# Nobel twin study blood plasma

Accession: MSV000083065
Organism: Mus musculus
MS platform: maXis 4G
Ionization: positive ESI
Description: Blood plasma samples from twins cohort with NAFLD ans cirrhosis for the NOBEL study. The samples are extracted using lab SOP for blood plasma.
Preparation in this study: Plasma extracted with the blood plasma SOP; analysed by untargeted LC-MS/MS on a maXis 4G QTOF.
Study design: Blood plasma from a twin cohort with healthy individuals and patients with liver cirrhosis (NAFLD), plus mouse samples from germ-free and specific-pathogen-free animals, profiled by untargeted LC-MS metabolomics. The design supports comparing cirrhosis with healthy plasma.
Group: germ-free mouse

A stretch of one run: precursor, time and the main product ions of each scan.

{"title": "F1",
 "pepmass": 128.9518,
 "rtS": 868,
 "msms": [[82.0384,12],[82.0659,8],[83.0507,11],[84.0457,12],[88.9518,14],[100.0155,10],[105.0296,10],[111.9685,12],[112.0336,18],[117.9571,8],[117.9935,15],[118.0185,12],[118.9735,12],[128.9528,100]]}

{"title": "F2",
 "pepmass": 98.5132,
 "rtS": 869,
 "msms": [[77.0058,5],[82.9990,12],[86.0088,26],[87.0052,95],[87.1109,12],[88.0230,13],[95.9382,8],[95.9661,11],[96.0107,100],[96.1116,6]]}

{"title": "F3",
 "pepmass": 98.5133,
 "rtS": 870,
 "msms": [[78.0012,31],[78.9701,12],[79.0004,13],[82.9970,10],[87.0052,100],[88.0040,10],[88.0219,23],[95.0109,5],[96.0098,50],[96.0761,5],[97.0115,9]]}

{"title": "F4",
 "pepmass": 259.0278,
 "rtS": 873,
 "msms": [[115.9558,13],[130.9985,41],[149.0154,24],[154.9306,13],[163.1465,14],[166.9800,22],[184.9877,38],[191.0023,23],[199.9744,14],[205.0116,13],[206.9170,14],[223.0506,100],[226.9010,14],[259.0270,15]]}

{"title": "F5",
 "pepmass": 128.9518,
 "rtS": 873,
 "msms": [[83.0862,10],[86.0109,6],[86.9564,6],[88.9700,6],[90.9478,7],[95.0353,9],[99.9493,6],[100.9293,6],[100.9884,6],[103.9984,7],[115.9534,7],[115.9776,8],[118.9412,8],[128.9521,100]]}

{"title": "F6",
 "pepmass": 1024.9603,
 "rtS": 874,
 "msms": [[100.1126,10],[248.9200,9],[450.8475,9],[488.7146,10],[565.9739,10],[631.7213,9],[650.6013,15],[724.5294,10],[821.5972,16],[853.8879,9],[983.9091,11],[1001.9522,54],[1011.9589,14],[1024.9647,100]]}

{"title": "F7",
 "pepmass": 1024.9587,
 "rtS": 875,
 "msms": [[207.0739,20],[224.9273,17],[228.9137,22],[247.0008,19],[297.9257,16],[344.6880,22],[362.8576,22],[586.9120,25],[677.9678,28],[717.6895,23],[986.7899,16],[1001.9553,63],[1003.9409,47],[1024.9597,100]]}

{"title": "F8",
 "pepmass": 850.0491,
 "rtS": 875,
 "msms": [[135.9786,6],[200.9576,6],[228.9135,6],[245.9352,12],[431.9453,8],[461.9926,5],[543.9598,6],[599.5409,5],[675.9750,6],[808.0051,100],[808.9592,6],[809.0081,17],[810.0067,8],[850.0500,22]]}

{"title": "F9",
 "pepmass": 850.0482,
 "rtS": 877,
 "msms": [[175.9895,5],[187.9438,5],[212.9158,6],[299.9233,5],[431.9472,7],[441.8245,5],[521.9557,5],[563.9724,7],[615.3299,5],[675.9239,5],[675.9938,8],[808.0029,100],[809.0085,21],[850.0496,21]]}

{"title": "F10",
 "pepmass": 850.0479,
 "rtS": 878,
 "msms": [[232.9628,5],[245.9399,9],[246.9261,6],[250.9115,6],[359.9405,4],[523.9535,9],[563.9697,12],[605.3921,4],[675.9929,12],[808.0025,100],[809.0065,18],[850.0352,25]]}

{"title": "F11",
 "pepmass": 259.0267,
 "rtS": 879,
 "msms": [[95.0944,19],[130.0611,20],[131.0016,100],[132.9752,22],[159.9640,18],[166.9755,17],[167.0222,18],[174.9881,27],[181.0907,23],[184.9894,48],[196.9769,18],[199.1772,20],[223.0485,95],[257.1392,19]]}

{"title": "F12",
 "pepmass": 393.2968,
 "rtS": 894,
 "msms": [[153.0522,10],[167.0311,11],[174.9671,10],[191.8875,11],[253.8580,9],[257.0949,13],[263.9585,14],[271.9144,9],[281.1547,10],[329.1683,10],[338.9878,10],[347.1942,19],[364.3164,12],[393.3019,100]]}

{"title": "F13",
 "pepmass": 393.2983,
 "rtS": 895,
 "msms": [[220.9135,11],[229.0769,12],[248.8260,12],[248.9092,13],[283.0895,14],[302.0591,12],[302.0964,17],[323.1166,10],[327.1634,14],[332.9812,13],[346.9148,11],[347.1903,13],[348.1916,10],[393.3017,100]]}

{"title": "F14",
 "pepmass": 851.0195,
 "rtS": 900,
 "msms": [[154.9963,6],[248.9144,8],[319.9392,6],[329.9802,5],[357.9458,7],[451.9541,7],[543.9674,7],[563.9678,7],[655.9869,6],[675.9758,10],[807.8903,6],[808.0039,100],[809.0082,14],[809.9978,7]]}
